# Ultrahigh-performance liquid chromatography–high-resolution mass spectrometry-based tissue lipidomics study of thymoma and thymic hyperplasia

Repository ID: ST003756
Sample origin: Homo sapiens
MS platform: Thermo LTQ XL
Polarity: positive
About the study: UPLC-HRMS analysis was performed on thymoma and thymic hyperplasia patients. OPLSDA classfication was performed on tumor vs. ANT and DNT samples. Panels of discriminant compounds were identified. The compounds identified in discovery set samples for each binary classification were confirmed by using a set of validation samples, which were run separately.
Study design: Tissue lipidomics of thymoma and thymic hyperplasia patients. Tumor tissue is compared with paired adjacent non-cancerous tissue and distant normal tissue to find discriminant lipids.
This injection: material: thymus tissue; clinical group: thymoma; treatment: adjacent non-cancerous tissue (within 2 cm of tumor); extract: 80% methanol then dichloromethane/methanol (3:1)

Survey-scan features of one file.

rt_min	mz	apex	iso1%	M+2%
14.45	614.596	4.4e3	-	-
14.45	973.787	3.6e3	-	-
14.45	166.086	3.4e3	-	-
14.46	240.268	1.0e4	-	-
14.46	701.250	6.1e3	-	-
14.46	990.794	3.6e3	-	-
14.46	650.606	3.4e3	-	-
14.48	504.512	2.9e4	31	-
14.48	661.641	9.1e3	-	-
14.48	868.675	6.0e3	43	-
14.48	521.539	5.8e3	-	-
14.48	658.647	5.3e3	-	-
14.48	602.584	4.9e3	48	-
14.48	962.762	4.4e3	-	-
14.48	878.695	3.6e3	-	-
14.50	698.253	4.2e4	45	25
14.50	544.455	1.9e4	-	-
14.50	124.039	4.2e3	-	-
14.50	240.180	3.7e3	-	-
14.51	494.563	8.1e3	-	-
14.51	530.527	5.6e3	37	-
14.51	654.600	5.0e3	-	-
14.53	682.596	9.6e3	38	-
14.53	626.569	6.6e3	36	-
14.53	780.669	5.4e3	62	-
14.53	674.642	5.0e3	44	-
14.53	972.783	4.4e3	-	-
14.53	778.654	3.8e3	54	-
14.53	944.753	3.1e3	-	-
14.55	654.564	7.9e3	-	-
14.55	545.458	5.5e3	-	-
14.55	740.637	5.3e3	-	-
14.55	752.637	4.5e3	-	-
14.55	686.554	3.5e3	-	-
14.55	432.236	3.3e3	-	-
14.55	184.180	3.1e3	-	-
14.55	902.697	3.1e3	-	-
14.57	827.698	6.2e4	49	12
14.57	708.612	5.8e4	33	8
14.57	680.580	3.0e4	33	-
14.57	777.778	1.8e4	58	-
14.57	855.735	6.0e3	66	-
14.57	832.660	5.4e3	38	-
14.57	850.628	3.9e3	-	-
14.57	652.585	3.6e3	-	-
14.57	141.138	3.6e3	-	-
14.57	634.623	3.3e3	-	-
14.57	748.582	3.2e3	-	-
14.57	965.781	3.2e3	-	-
14.57	965.818	3.1e3	-	-
14.58	572.486	1.6e4	34	-
14.58	824.612	1.2e4	41	27
14.58	632.606	6.4e3	-	-
14.58	924.782	6.0e3	-	-
14.58	658.622	4.9e3	-	-
14.58	719.598	4.5e3	-	-
14.58	953.816	3.9e3	-	-
14.58	1001.818	3.7e3	-	-
14.60	734.626	1.5e4	48	-
14.60	706.595	7.4e3	51	-
14.60	470.418	6.6e3	-	-
14.60	806.684	5.7e3	-	-
14.60	1122.784	5.0e3	-	-
14.60	803.793	4.7e3	-	-
14.60	988.777	3.7e3	-	-
14.60	655.567	3.5e3	-	-
14.60	929.761	3.5e3	-	-
14.60	940.779	3.2e3	-	-
14.60	318.943	3.2e3	-	-
14.62	950.798	1.2e4	-	-
14.62	768.669	7.4e3	-	-
14.62	990.829	7.3e3	87	-
14.62	962.797	5.2e3	63	-
14.62	964.778	4.3e3	-	-
14.62	806.645	4.3e3	-	-
14.62	637.659	3.4e3	-	-
14.62	674.541	3.4e3	-	-
14.63	522.595	2.4e4	32	-
14.63	660.638	2.2e4	-	-
14.63	766.653	1.7e4	51	-
14.63	592.600	7.7e3	-	-
14.63	978.829	6.6e3	77	-
14.63	952.815	6.4e3	-	-
14.63	736.539	6.1e3	-	-
14.63	690.601	5.5e3	-	-
14.63	635.642	4.4e3	-	-
14.63	663.451	4.4e3	-	-
14.63	925.786	4.1e3	-	-
14.63	966.792	3.6e3	83	-
14.63	794.784	3.4e3	-	-
14.65	650.645	4.3e3	-	-
14.65	718.630	3.9e3	-	-
14.65	533.546	3.3e3	-	-
14.65	316.963	3.1e3	-	-
14.67	794.685	2.6e4	58	17
14.67	662.642	8.5e3	-	-
14.67	872.632	3.6e3	-	-
14.69	196.807	9.1e3	-	-
14.69	244.190	3.1e3	-	-
14.70	883.248	1.7e4	83	45
14.70	820.700	1.7e4	50	17
14.70	792.669	1.4e4	-	-
14.70	532.543	1.0e4	-	-
14.70	954.772	1.0e4	55	-
14.70	208.063	4.4e3	-	-
14.70	833.317	4.4e3	-	-
14.70	874.259	3.5e3	-	-
14.70	682.485	3.5e3	-	-
14.70	807.689	3.4e3	-	-
14.72	834.213	1.1e4	-	-
14.72	951.801	8.3e3	-	-
14.72	888.300	8.2e3	70	43
14.72	429.307	4.1e3	-	-
14.72	123.091	3.9e3	-	-
14.72	208.313	3.9e3	-	-
14.72	724.606	3.2e3	-	-
14.74	846.618	3.0e4	46	13
14.74	832.202	1.2e4	76	60
14.74	718.595	8.4e3	-	-
14.74	832.190	8.1e3	72	72
14.74	801.637	5.4e3	-	-
14.74	646.648	4.9e3	-	-
14.74	801.624	4.8e3	-	-
14.74	794.767	4.3e3	-	-
14.74	133.104	4.1e3	-	-
14.74	977.817	3.6e3	-	-
14.74	926.740	3.5e3	-	-
14.74	965.936	3.5e3	-	-
14.74	618.201	3.2e3	-	-
14.74	769.672	3.2e3	-	-
14.75	673.538	6.0e3	-	-
14.75	910.746	5.1e3	48	-
14.77	384.934	6.9e3	-	-
14.77	793.672	6.0e3	-	-
14.77	1025.822	3.4e3	-	-
14.77	664.454	3.1e3	-	-
14.79	878.697	5.3e4	57	14
14.79	871.645	1.3e4	46	-
14.79	833.707	1.0e4	70	-
14.79	823.663	8.7e3	43	-
14.79	938.777	7.4e3	-	-
14.79	608.595	6.7e3	-	-
14.79	818.686	3.1e3	-	-
14.80	828.682	2.2e4	59	17
14.80	776.650	1.4e4	48	-
14.80	832.697	3.4e3	-	-
14.80	741.640	3.3e3	-	-
14.82	634.611	3.5e4	37	-
14.82	679.669	8.7e3	51	-
14.82	198.696	5.2e3	-	-
14.82	878.741	3.8e3	84	-
14.82	629.552	3.5e3	-	-
14.84	598.575	2.2e4	-	-
14.84	852.680	1.7e4	55	-
14.84	550.626	1.5e4	41	-
14.84	681.481	1.4e4	-	-
14.84	619.524	8.3e3	42	-
14.84	722.626	8.1e3	34	-
14.84	904.710	6.0e3	75	-
14.84	640.621	5.0e3	51	-
14.84	694.595	4.5e3	-	-
14.84	790.630	3.7e3	-	-
14.84	698.591	3.4e3	-	-
14.86	656.580	2.7e4	-	-
14.86	134.986	9.6e3	-	-
14.86	974.798	8.2e3	64	-
14.86	600.518	7.0e3	-	-
14.86	737.543	4.0e3	-	-
14.86	1002.829	3.8e3	60	-
14.86	988.777	3.6e3	-	-
14.86	464.371	3.4e3	-	-
14.86	800.708	3.4e3	-	-
14.87	636.627	3.5e4	46	-
14.87	666.601	3.5e4	44	-
14.87	694.632	1.8e4	47	-
14.87	143.154	8.5e3	-	-
14.87	628.548	8.4e3	-	-
14.87	946.767	5.6e3	-	-
14.87	667.507	5.4e3	45	-
14.87	831.691	4.3e3	-	-
14.87	876.725	4.2e3	-	-
14.87	754.653	4.2e3	-	-
14.87	610.538	4.1e3	-	-
14.87	518.454	4.1e3	-	-
14.87	236.113	4.0e3	-	-
14.87	920.752	3.9e3	63	-
14.87	275.277	3.7e3	-	-
14.87	612.590	3.2e3	-	-
14.87	748.641	3.1e3	-	-
14.87	824.694	3.1e3	-	-
14.89	854.697	5.1e4	37	14
14.89	680.478	3.4e4	-	-
14.89	684.611	2.8e4	-	-
14.89	568.564	1.1e4	-	-
14.89	645.539	7.9e3	29	-
14.89	732.610	4.5e3	-	-
14.89	490.423	3.8e3	-	-
14.91	663.646	4.2e3	-	-
14.91	791.560	3.5e3	-	-
14.93	1136.800	2.3e4	63	24
